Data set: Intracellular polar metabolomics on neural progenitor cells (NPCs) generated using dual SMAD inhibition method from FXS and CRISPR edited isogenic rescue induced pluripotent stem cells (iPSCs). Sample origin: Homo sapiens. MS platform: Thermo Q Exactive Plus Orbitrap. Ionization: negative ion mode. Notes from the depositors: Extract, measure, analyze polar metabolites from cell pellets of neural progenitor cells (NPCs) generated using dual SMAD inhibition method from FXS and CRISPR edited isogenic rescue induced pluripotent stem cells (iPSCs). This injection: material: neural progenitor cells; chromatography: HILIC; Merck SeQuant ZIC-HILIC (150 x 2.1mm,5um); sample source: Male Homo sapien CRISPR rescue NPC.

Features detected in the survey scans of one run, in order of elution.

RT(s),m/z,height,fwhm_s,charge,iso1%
564,420.964,8.3e4,6,-,-
564,137.071,8.3e4,16,-,-
564,330.902,7.9e4,4,-,-
564,297.956,3.3e5,9,-,-
564,234.913,3.2e5,7,-,-
564,312.891,1.6e5,5,-,-
564,421.039,1.6e5,6,-,-
564,279.945,1.4e5,7,-,-
564,284.947,1.2e5,5,-,-
564,259.013,9.0e4,10,-,-
564,357.922,8.3e4,7,-,-
566,252.924,2.9e5,5,-,-
566,330.953,1.6e5,4,-,-
566,141.008,1.3e5,10,-,-
566,157.086,1.0e5,43,-,-
567,91.029,5.3e5,4,-,-
567,314.880,3.6e5,9,-,-
567,326.989,3.1e5,7,-,-
567,139.006,1.1e5,7,-,-
567,307.007,1.1e5,6,-,-
567,288.997,1.1e5,5,-,-
567,150.041,1.0e5,80,-,-
567,489.994,2.4e5,7,1,13
567,259.971,1.9e5,10,-,-
568,135.944,9.4e5,6,-,-
568,219.978,5.8e5,11,-,-
568,103.002,4.0e5,14,-,-
568,335.966,1.1e5,10,-,-
568,377.922,1.0e5,11,-,-
568,146.024,9.7e4,44,-,-
570,287.995,1.7e5,8,-,-
570,118.950,1.7e5,27,-,-
570,196.975,1.6e5,7,-,-
570,457.888,1.6e5,10,1,10
570,280.036,1.6e5,13,-,-
570,308.058,1.3e5,16,1,8
570,182.996,1.2e5,10,-,-
570,176.942,1.0e5,9,-,-
570,433.943,8.9e4,10,-,-
570,455.912,8.7e4,7,-,-
570,125.043,8.4e4,6,-,-
571,175.946,1.3e5,10,-,-
571,409.146,1.1e5,25,-,-
571,323.029,1.0e5,7,-,-
571,137.949,8.0e4,9,-,-
573,216.928,5.8e5,13,-,-
573,196.950,5.5e5,9,-,-
573,178.939,3.8e5,11,-,-
573,216.915,2.4e5,17,-,-
573,198.917,1.9e5,14,-,-
573,364.066,1.6e5,10,1,8
573,316.869,1.6e5,10,-,-
573,136.961,9.6e4,21,-,-
573,232.893,8.6e4,10,-,-
573,531.920,8.5e4,9,-,-
573,178.072,8.0e4,16,-,-
573,163.049,8.0e4,10,-,-
573,412.870,1.6e5,19,1,13
573,314.893,1.1e5,10,1,10
574,512.823,8.7e5,12,1,5
574,333.059,5.2e5,14,1,11
574,137.939,4.8e5,29,-,-
574,356.999,2.7e5,11,1,22
574,314.906,2.5e5,20,-,-
574,390.901,2.0e5,13,-,-
574,189.003,1.2e5,11,-,-
576,72.992,5.8e5,13,-,-
576,136.948,4.3e5,39,-,-
576,229.522,1.7e5,15,-,-
576,148.006,8.8e4,9,-,-
576,274.025,1.4e5,8,1,11
577,157.051,6.4e5,16,-,-
577,159.067,4.0e5,17,-,-
577,238.977,3.4e5,10,1,2
577,96.959,3.2e5,9,-,-
577,319.037,2.3e5,10,1,7
577,230.991,2.1e5,13,-,-
577,187.062,2.1e5,17,-,-
577,152.926,2.1e5,26,-,-
577,290.982,1.7e5,10,-,-
577,158.046,1.4e5,7,-,-
577,144.066,1.3e5,74,-,-
577,610.800,1.1e5,11,-,-
577,97.181,1.1e5,16,-,-
577,152.995,1.1e5,10,-,-
577,275.022,4.8e5,7,1,12
578,118.040,6.8e5,17,-,-
578,171.067,6.1e5,7,-,-
578,130.040,6.0e5,7,-,-
578,317.058,4.6e5,10,-,-
578,96.976,3.2e5,9,-,-
578,144.056,2.7e5,6,-,-
578,198.078,2.7e5,13,-,-
578,160.051,2.6e5,9,-,-
578,146.071,2.3e5,16,-,-
578,116.024,2.2e5,7,-,-
578,119.024,2.1e5,19,-,-
578,135.055,2.0e5,10,-,-
578,161.082,1.5e5,16,-,-
578,201.077,1.1e5,7,-,-
578,222.077,8.6e4,7,-,-
580,96.965,5.1e5,6,-,-
580,96.972,3.5e5,6,-,-
580,133.020,3.0e5,13,-,-
580,308.992,1.9e5,10,1,6
580,78.965,1.4e5,6,-,-
580,225.984,9.9e4,13,-,-
580,171.077,9.2e4,10,-,-
581,266.968,2.2e5,11,-,-
581,133.063,1.6e5,7,-,-
581,96.999,1.2e5,6,-,-
581,78.980,8.7e4,6,-,-
582,386.969,1.2e5,10,1,31
583,85.028,8.0e5,20,-,-
583,96.972,3.8e5,9,-,-
583,96.008,1.6e5,14,-,-
583,123.019,1.3e5,17,-,-
583,138.030,9.6e4,9,-,-
583,436.828,8.9e4,20,-,-
584,91.029,9.6e5,13,-,-
584,75.007,8.4e5,9,-,-
584,134.035,6.9e5,10,-,-
584,122.035,6.7e5,17,-,-
584,148.051,6.4e5,17,-,-
584,92.024,6.2e5,17,-,-
584,82.028,5.7e5,11,-,-
584,136.050,5.5e5,16,-,-
584,108.019,5.3e5,6,-,-
584,133.051,5.2e5,10,-,-
584,175.062,3.7e5,16,-,-
584,82.040,3.7e5,17,-,-
584,124.050,3.4e5,10,-,-
584,110.035,3.1e5,17,-,-
584,146.035,2.4e5,16,-,-
584,177.077,2.4e5,16,-,-
584,138.066,2.3e5,7,-,-
584,173.046,2.3e5,10,-,-
584,190.073,2.3e5,9,-,-
584,196.894,2.2e5,16,-,-
584,152.046,1.9e5,6,-,-
584,133.060,1.7e5,19,-,-
584,134.071,1.6e5,13,-,-
584,214.073,1.6e5,6,-,-
584,94.003,1.3e5,6,-,-
584,108.055,1.3e5,7,-,-
584,165.066,1.1e5,30,-,-
584,156.056,1.1e5,9,-,-
584,211.073,9.6e4,14,-,-
584,178.061,9.1e4,10,-,-
584,141.066,9.0e4,14,-,-
584,118.021,8.6e4,17,-,-
584,204.088,8.4e4,10,-,-
584,150.979,8.4e4,9,-,-
584,203.093,8.4e4,6,-,-
584,158.126,8.3e4,14,-,-
584,133.063,8.0e4,7,-,-
584,387.118,2.5e5,10,1,14
586,272.948,2.5e5,13,-,-
586,254.937,2.1e5,12,-,-
586,138.055,1.4e5,24,-,-
586,474.813,1.4e5,23,1,11
586,182.996,8.6e4,24,-,-
587,423.161,1.2e5,27,-,-
587,175.946,1.1e5,14,-,-
587,168.066,9.7e4,7,-,-
587,387.010,8.8e4,9,-,-
587,289.033,5.6e5,11,1,9
587,394.846,3.4e5,10,1,13
588,560.141,4.2e5,10,1,22
588,196.975,1.7e5,14,-,-
588,392.858,1.1e5,9,-,-
588,237.902,1.0e5,9,-,-
588,426.914,1.0e5,11,-,-
588,255.913,9.3e4,13,-,-
588,315.879,9.3e4,24,-,-
588,203.067,8.5e4,10,-,-
588,156.935,8.3e4,6,-,-
589,314.880,9.9e5,13,-,-
589,296.870,3.1e5,11,-,-
590,149.008,7.4e5,10,-,-
590,319.044,2.3e5,25,1,10
590,135.023,1.1e5,7,-,-
590,134.041,1.0e5,7,-,-
590,122.975,8.8e4,10,-,-
591,421.066,2.3e5,11,1,16
591,293.990,9.8e4,7,-,-
591,519.190,8.5e4,13,1,30
592,328.937,8.5e5,13,-,-
592,535.038,3.6e5,11,-,-
592,406.914,1.8e5,11,1,14
593,196.012,9.6e5,10,-,-
593,346.948,3.0e5,17,1,9
593,152.985,2.5e5,23,-,-
593,256.952,9.2e4,15,-,-
593,185.111,8.0e4,34,-,-
594,88.987,1.8e5,14,-,-
594,132.037,1.1e5,34,-,-
594,565.084,1.6e5,12,-,-
594,533.206,8.6e4,14,1,28
596,568.056,1.9e5,13,1,23
